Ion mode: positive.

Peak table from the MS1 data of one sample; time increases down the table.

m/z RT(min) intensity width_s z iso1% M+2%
495.473 15.98 1.0e1 7 - - -
566.567 15.99 5.1e1 15 1 52 -
554.565 15.99 3.9e1 3 - - -
110.019 15.99 1.0e1 5 - - -
576.558 16.00 3.9e1 4 - - -
604.579 16.00 3.3e1 8 - - -
636.651 16.00 3.0e1 4 - - -
182.191 16.00 2.2e1 11 - - -
674.659 16.00 2.1e1 4 1 62 -
601.548 16.00 2.1e1 16 - - -
558.519 16.00 1.7e1 3 - - -
212.204 16.00 1.4e1 4 - - -
686.677 16.00 1.2e1 4 - - -
578.573 16.01 5.2e1 14 - - -
332.300 16.01 4.2e1 6 - - -
275.281 16.01 3.9e1 6 - - -
650.668 16.01 3.1e1 3 - - -
648.650 16.01 3.0e1 3 - - -
565.542 16.01 2.9e1 4 - - -
492.277 16.01 2.3e1 3 - - -
310.491 16.01 1.4e1 4 - - -
115.967 16.01 1.4e1 6 - - -
552.548 16.02 4.5e1 4 - - -
186.984 16.02 2.6e1 8 - - -
642.597 16.02 2.2e1 4 - - -
591.577 16.02 1.8e1 4 - - -
378.296 16.02 1.2e1 5 - - -
171.157 16.02 1.1e1 3 - - -
539.545 16.02 2.2e1 11 - - -
217.107 16.02 1.0e1 5 - - -
165.128 16.02 9.9e0 3 - - -
200.168 16.03 5.0e1 4 - - -
564.557 16.03 3.8e1 7 - - -
690.680 16.03 2.4e1 3 - - -
600.541 16.03 1.9e1 5 - - -
450.402 16.03 9.1e0 5 - - -
499.504 16.03 7.7e0 4 - - -
141.981 16.04 4.0e1 3 - - -
635.630 16.04 2.1e1 3 - - -
605.583 16.04 1.9e1 4 - - -
102.126 16.04 1.6e1 8 - - -
629.581 16.04 1.4e1 5 - - -
615.552 16.04 1.3e1 4 - - -
691.699 16.04 1.1e1 3 - - -
590.578 16.05 3.8e1 4 - - -
596.613 16.05 2.6e1 8 - - -
273.169 16.05 2.3e1 3 - - -
522.501 16.05 2.2e1 4 - - -
676.675 16.05 2.0e1 7 - - -
471.361 16.05 1.5e1 3 - - -
554.553 16.06 3.6e1 5 - - -
632.605 16.06 2.7e1 5 - - -
145.955 16.06 1.9e1 5 - - -
637.642 16.06 1.7e1 3 - - -
520.502 16.06 1.7e1 4 - - -
494.465 16.06 1.5e1 4 - - -
509.488 16.06 1.5e1 7 - - -
101.013 16.06 1.1e1 2 - - -
414.308 16.06 7.1e0 4 - - -
588.547 16.07 3.1e1 8 - - -
660.633 16.07 2.7e1 5 - - -
646.649 16.07 2.4e1 4 - - -
581.588 16.07 2.4e1 5 - - -
570.610 16.07 1.3e1 4 - - -
101.504 16.07 1.2e1 9 - - -
540.555 16.07 3.3e1 6 - - -
607.591 16.07 2.6e1 5 - - -
534.509 16.07 2.3e1 8 - - -
511.503 16.07 1.2e1 4 - - -
215.136 16.07 1.0e1 4 - - -
554.564 16.08 3.8e1 6 - - -
536.525 16.08 3.0e1 10 - - -
644.606 16.08 2.4e1 7 - - -
569.585 16.08 2.3e1 4 - - -
537.511 16.08 2.0e1 5 - - -
480.448 16.08 1.2e1 2 - - -
470.489 16.08 1.0e1 5 - - -
103.960 16.09 2.3e1 4 - - -
589.551 16.09 2.1e1 4 - - -
706.714 16.09 1.8e1 8 - - -
556.586 16.09 1.6e1 7 - - -
721.570 16.09 7.1e0 4 - - -
146.985 16.10 3.4e1 22 - - -
223.990 16.10 2.8e1 4 - - -
553.564 16.10 2.3e1 5 - - -
507.492 16.10 1.2e1 3 - - -
494.805 16.10 9.5e0 4 - - -
487.376 16.10 8.9e0 6 - - -
650.655 16.11 3.4e1 5 - - -
618.603 16.11 3.0e1 7 - - -
567.579 16.11 2.3e1 5 - - -
690.709 16.11 1.7e1 4 - - -
698.613 16.11 9.4e0 4 - - -
632.616 16.12 3.1e1 5 - - -
610.628 16.12 2.8e1 6 - - -
574.540 16.12 2.8e1 11 - - -
688.673 16.12 1.9e1 5 - - -
482.475 16.12 1.7e1 3 - - -
500.519 16.12 1.3e1 5 - - -
190.911 16.12 6.1e0 4 - - -
182.971 16.13 3.3e1 3 - - -
541.561 16.13 1.3e1 4 - - -
142.998 16.13 1.2e1 4 - - -
117.962 16.13 6.1e0 5 - - -
606.602 16.13 4.3e1 9 - - -
634.619 16.13 3.1e1 6 - - -
560.522 16.13 2.5e1 7 - - -
603.560 16.13 2.5e1 5 - - -
103.954 16.13 1.9e1 6 - - -
512.524 16.13 1.8e1 4 - - -
598.611 16.13 1.7e1 4 - - -
105.960 16.13 1.3e1 4 - - -
640.571 16.13 1.3e1 4 - - -
102.083 16.13 1.2e1 5 - - -
548.519 16.14 2.8e1 7 - - -
600.558 16.14 2.0e1 6 - - -
229.147 16.14 1.5e1 4 - - -
301.294 16.15 3.2e1 4 - - -
579.570 16.15 3.1e1 9 - - -
682.640 16.15 1.9e1 7 - - -
525.533 16.15 1.6e1 5 - - -
657.628 16.15 1.4e1 4 - - -
580.580 16.16 4.7e1 14 - - -
538.543 16.16 3.4e1 5 1 51 -
252.235 16.16 2.1e1 4 - - -
694.696 16.16 1.5e1 3 - - -
486.517 16.16 1.2e1 7 - - -
586.535 16.17 2.0e1 8 - - -
686.659 16.17 1.6e1 6 - - -
715.198 16.17 1.5e1 5 - - -
626.671 16.17 1.1e1 5 - - -
620.616 16.18 4.9e1 11 - - -
594.598 16.18 4.8e1 15 - - -
578.562 16.18 4.5e1 11 - - -
552.555 16.18 4.1e1 5 - - -
522.512 16.18 2.3e1 5 - - -
240.233 16.18 2.2e1 4 - - -
551.534 16.18 1.9e1 8 - - -
678.689 16.18 1.8e1 3 - - -
592.589 16.18 4.0e1 8 - - -
140.994 16.18 3.3e1 5 - - -
624.637 16.18 3.2e1 6 - - -
655.590 16.18 1.0e1 3 - - -
602.571 16.19 2.8e1 14 - - -
574.526 16.19 2.5e1 6 - - -
567.583 16.19 2.2e1 4 - - -
561.503 16.19 1.6e1 5 - - -
157.086 16.19 1.5e1 5 - - -
124.089 16.19 1.2e1 4 - - -
667.665 16.19 1.0e1 6 - - -
495.465 16.19 8.9e0 4 - - -
646.620 16.20 2.6e1 4 - - -
512.532 16.20 2.3e1 3 - - -
520.491 16.20 2.2e1 5 - - -
617.589 16.20 2.1e1 2 - - -
282.288 16.20 7.1e0 4 - - -
510.504 16.21 2.3e1 6 - - -
603.556 16.21 2.1e1 4 - - -
538.532 16.22 3.3e1 4 - - -
642.593 16.22 2.0e1 7 - - -
666.686 16.22 1.9e1 9 - - -
170.094 16.22 1.6e1 4 - - -
729.675 16.22 7.1e0 3 - - -
590.556 16.23 4.1e1 4 - - -
591.572 16.23 2.9e1 5 - - -
581.571 16.23 2.5e1 7 - - -
113.018 16.23 2.2e1 12 - - -
651.655 16.23 1.7e1 4 - - -
606.594 16.24 4.7e1 8 - - -
634.631 16.24 4.3e1 17 - - -
139.994 16.24 4.1e1 3 - - -
622.641 16.24 3.3e1 6 - - -
684.641 16.24 1.4e1 4 - - -
487.369 16.24 1.1e1 5 - - -
110.023 16.24 6.1e0 5 - - -
608.626 16.24 4.1e1 9 - - -
372.105 16.24 3.5e1 4 - - -
607.608 16.24 2.3e1 12 - - -
577.553 16.24 2.1e1 5 - - -
646.213 16.24 2.0e1 4 - - -
678.670 16.24 2.0e1 5 - - -
484.494 16.24 1.3e1 6 - - -
653.683 16.24 9.1e0 4 - - -
223.067 16.25 5.0e1 3 - - -
373.103 16.25 4.4e1 3 - - -
568.582 16.25 3.6e1 11 - - -
635.642 16.25 2.8e1 4 - - -
650.656 16.25 2.4e1 5 - - -
637.643 16.25 2.2e1 4 - - -
534.500 16.26 2.4e1 6 - - -
498.504 16.26 2.0e1 7 - - -
663.463 16.26 1.1e1 3 - - -
182.964 16.27 3.3e1 5 - - -
550.539 16.27 3.0e1 12 - - -
646.627 16.27 2.9e1 5 - - -
537.522 16.27 2.3e1 7 - - -
512.524 16.27 2.2e1 4 - - -
702.681 16.27 1.6e1 4 - - -
718.719 16.27 1.5e1 4 - - -
146.983 16.28 4.5e1 39 - - -
